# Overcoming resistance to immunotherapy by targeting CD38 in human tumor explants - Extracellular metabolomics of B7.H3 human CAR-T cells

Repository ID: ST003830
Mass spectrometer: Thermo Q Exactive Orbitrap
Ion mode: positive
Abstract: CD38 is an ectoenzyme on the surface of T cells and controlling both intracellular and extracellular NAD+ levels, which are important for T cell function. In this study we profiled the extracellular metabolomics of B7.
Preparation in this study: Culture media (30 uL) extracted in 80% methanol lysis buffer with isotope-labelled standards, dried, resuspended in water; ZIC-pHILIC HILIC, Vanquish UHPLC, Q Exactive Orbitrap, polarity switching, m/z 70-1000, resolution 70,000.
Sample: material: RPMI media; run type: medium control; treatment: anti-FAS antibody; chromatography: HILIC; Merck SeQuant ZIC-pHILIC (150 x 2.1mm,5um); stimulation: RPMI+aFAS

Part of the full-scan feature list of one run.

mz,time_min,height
85.076,0.06,3.0e6
103.087,0.16,1.6e6
172.133,0.42,3.2e6
85.076,0.50,2.1e6
103.087,0.50,8.5e5
137.082,0.58,1.9e6
220.120,0.58,4.9e5
217.120,0.58,3.2e5
141.077,0.70,4.0e5
208.120,0.70,3.5e5
111.092,0.72,3.4e5
85.076,0.76,1.8e6
103.087,0.76,7.1e5
85.076,1.02,1.1e6
217.120,1.08,2.8e5
85.076,1.24,2.9e6
103.087,1.24,1.1e6
164.093,1.24,5.5e5
126.103,1.24,5.1e5
153.114,1.24,3.1e5
87.092,1.24,2.7e5
87.055,1.24,2.7e5
137.082,1.26,2.8e6
140.082,1.26,2.7e6
101.071,1.26,1.5e6
151.098,1.26,1.5e6
154.098,1.26,1.3e6
97.076,1.26,1.3e6
179.093,1.26,1.3e6
136.087,1.26,1.2e6
163.098,1.26,1.1e6
145.097,1.26,1.0e6
170.093,1.26,9.6e5
193.109,1.26,9.5e5
155.093,1.26,8.4e5
123.067,1.26,8.2e5
167.093,1.26,8.2e5
175.098,1.26,8.1e5
169.109,1.26,7.9e5
117.066,1.26,7.3e5
181.109,1.26,7.3e5
194.104,1.26,6.8e5
139.098,1.26,6.7e5
141.077,1.26,6.6e5
220.120,1.26,5.9e5
176.093,1.26,5.7e5
150.103,1.26,5.4e5
205.109,1.26,5.2e5
208.120,1.26,5.2e5
206.104,1.26,5.1e5
102.066,1.26,4.9e5
197.104,1.26,4.9e5
217.120,1.26,4.6e5
142.061,1.26,4.6e5
142.098,1.26,4.5e5
178.109,1.26,4.4e5
218.104,1.26,4.2e5
232.120,1.26,3.9e5
131.082,1.26,3.9e5
211.119,1.26,3.7e5
209.104,1.26,3.6e5
189.114,1.26,3.6e5
183.088,1.26,3.4e5
89.071,1.26,3.3e5
116.082,1.26,3.1e5
183.124,1.26,2.9e5
234.135,1.26,2.9e5
124.051,1.26,2.7e5
192.125,1.26,2.7e5
84.056,1.26,2.7e5
172.108,1.26,2.7e5
223.119,1.26,2.7e5
259.130,1.26,2.6e5
104.071,1.32,2.6e6
211.181,1.32,4.7e5
146.981,1.34,2.6e5
144.982,1.50,5.3e5
85.076,1.55,1.2e6
665.534,1.59,2.6e5
638.337,1.61,2.5e6
637.306,1.61,1.2e6
621.311,1.61,1.1e6
119.085,1.61,1.1e6
934.642,1.61,8.7e5
554.177,1.61,7.7e5
548.302,1.61,6.6e5
776.233,1.61,5.5e5
801.554,1.61,3.7e5
381.298,1.61,3.4e5
663.455,1.63,1.5e6
702.214,1.63,8.0e5
531.276,1.63,7.7e5
371.102,1.63,7.7e5
463.131,1.63,3.5e5
586.541,1.63,3.3e5
680.481,1.65,1.6e6
486.347,1.65,1.4e6
834.602,1.65,1.3e6
836.616,1.65,9.7e5
389.113,1.65,7.0e5
